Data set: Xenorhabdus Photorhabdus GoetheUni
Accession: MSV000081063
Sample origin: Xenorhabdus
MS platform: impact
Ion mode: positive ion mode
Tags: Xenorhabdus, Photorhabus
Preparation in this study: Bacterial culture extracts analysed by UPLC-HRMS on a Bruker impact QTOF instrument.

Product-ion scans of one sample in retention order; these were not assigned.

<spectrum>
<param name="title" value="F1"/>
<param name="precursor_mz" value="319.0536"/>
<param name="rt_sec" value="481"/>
<peak_mz>97.0357 105.0692 154.0182 156.0774 157.0829 170.9670 171.0179 206.1570 295.0222 319.0526</peak_mz>
<height>0.51 1.00 0.59 0.55 0.55 0.55 0.52 0.43 0.50 0.55</height>
</spectrum>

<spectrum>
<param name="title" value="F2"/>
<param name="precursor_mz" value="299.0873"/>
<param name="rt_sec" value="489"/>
<peak_mz>95.0838 131.9926 154.0182 185.9911 186.9990 188.0023 188.9952 212.0067 213.0141 281.0775</peak_mz>
<height>0.26 0.04 0.10 0.12 1.00 0.08 0.13 0.06 0.05 0.04</height>
</spectrum>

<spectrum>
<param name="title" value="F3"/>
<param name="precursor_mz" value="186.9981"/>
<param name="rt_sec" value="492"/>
<peak_mz>98.0040 100.9497 115.0309 125.0151 126.0229 129.9756 153.0107 154.0181 171.9763 186.9994</peak_mz>
<height>0.20 0.20 0.22 0.32 0.16 0.17 0.53 0.79 0.41 1.00</height>
</spectrum>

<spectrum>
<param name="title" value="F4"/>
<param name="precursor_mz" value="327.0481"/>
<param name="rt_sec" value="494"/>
<peak_mz>95.0837 105.0679 185.9912 186.9975 212.0077 213.0150 225.0161 258.9320 268.9138 323.0656</peak_mz>
<height>1.00 0.23 0.76 0.14 0.13 0.18 0.11 0.14 0.14 0.14</height>
</spectrum>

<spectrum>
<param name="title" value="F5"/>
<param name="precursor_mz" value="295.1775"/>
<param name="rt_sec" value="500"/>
<peak_mz>95.0836 153.0084 171.9764 172.9840 184.9830 185.9906 186.9994 212.0082 281.0757 295.1765</peak_mz>
<height>0.09 0.05 0.06 0.20 0.06 0.23 1.00 0.06 0.05 0.20</height>
</spectrum>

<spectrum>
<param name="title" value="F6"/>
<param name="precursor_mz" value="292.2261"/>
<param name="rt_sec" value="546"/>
<peak_mz>103.0523 105.0680 106.0709 122.0941 148.0751 274.2150</peak_mz>
<height>0.05 1.00 0.11 0.16 0.10 0.11</height>
</spectrum>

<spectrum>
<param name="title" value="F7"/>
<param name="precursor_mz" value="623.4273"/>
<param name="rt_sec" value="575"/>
<peak_mz>101.0566 102.0655 109.0728 133.0852 138.0937 177.1124 320.2557 323.2089 324.2115 328.2253</peak_mz>
<height>0.08 0.08 0.10 0.15 0.07 0.08 0.16 1.00 0.16 0.06</height>
</spectrum>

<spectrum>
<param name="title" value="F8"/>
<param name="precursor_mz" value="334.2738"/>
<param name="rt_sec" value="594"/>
<peak_mz>97.1010 105.0680 106.0709 111.1144 122.0951 123.0975 148.0756 190.1231 316.2628 317.2654</peak_mz>
<height>0.03 1.00 0.10 0.03 0.42 0.04 0.07 0.03 0.57 0.13</height>
</spectrum>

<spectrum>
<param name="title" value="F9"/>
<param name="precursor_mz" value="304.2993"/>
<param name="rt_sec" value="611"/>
<peak_mz>100.0740 105.0678 107.0822 113.0584 121.0664 122.0962 212.2369 213.2397 291.2505 304.2996</peak_mz>
<height>0.06 0.05 0.03 0.03 0.04 0.05 0.73 0.20 0.04 1.00</height>
</spectrum>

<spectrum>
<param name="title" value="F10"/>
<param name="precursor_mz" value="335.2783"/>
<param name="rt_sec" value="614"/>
<peak_mz>95.0836 105.0683 116.0829 129.0843 148.0730 156.9909 168.8688 171.1349 299.1389 333.1600</peak_mz>
<height>0.92 1.00 0.58 0.49 0.82 0.46 0.66 0.66 0.46 0.56</height>
</spectrum>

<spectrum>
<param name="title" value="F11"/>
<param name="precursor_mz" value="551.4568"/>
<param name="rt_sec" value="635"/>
<peak_mz>141.1128 234.9294 262.1189 263.1208 276.2314 277.2312 278.0947 310.2139 311.2180 547.3759</peak_mz>
<height>0.17 0.12 0.85 0.18 0.54 0.13 0.16 1.00 0.20 0.13</height>
</spectrum>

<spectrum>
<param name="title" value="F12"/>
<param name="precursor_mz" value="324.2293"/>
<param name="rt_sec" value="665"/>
<peak_mz>99.0051 103.0524 117.9764 154.0835 187.1115 220.8825 230.8703 293.0800 321.2174 324.2286</peak_mz>
<height>0.07 0.10 0.07 0.12 0.07 0.09 0.09 0.07 0.08 1.00</height>
</spectrum>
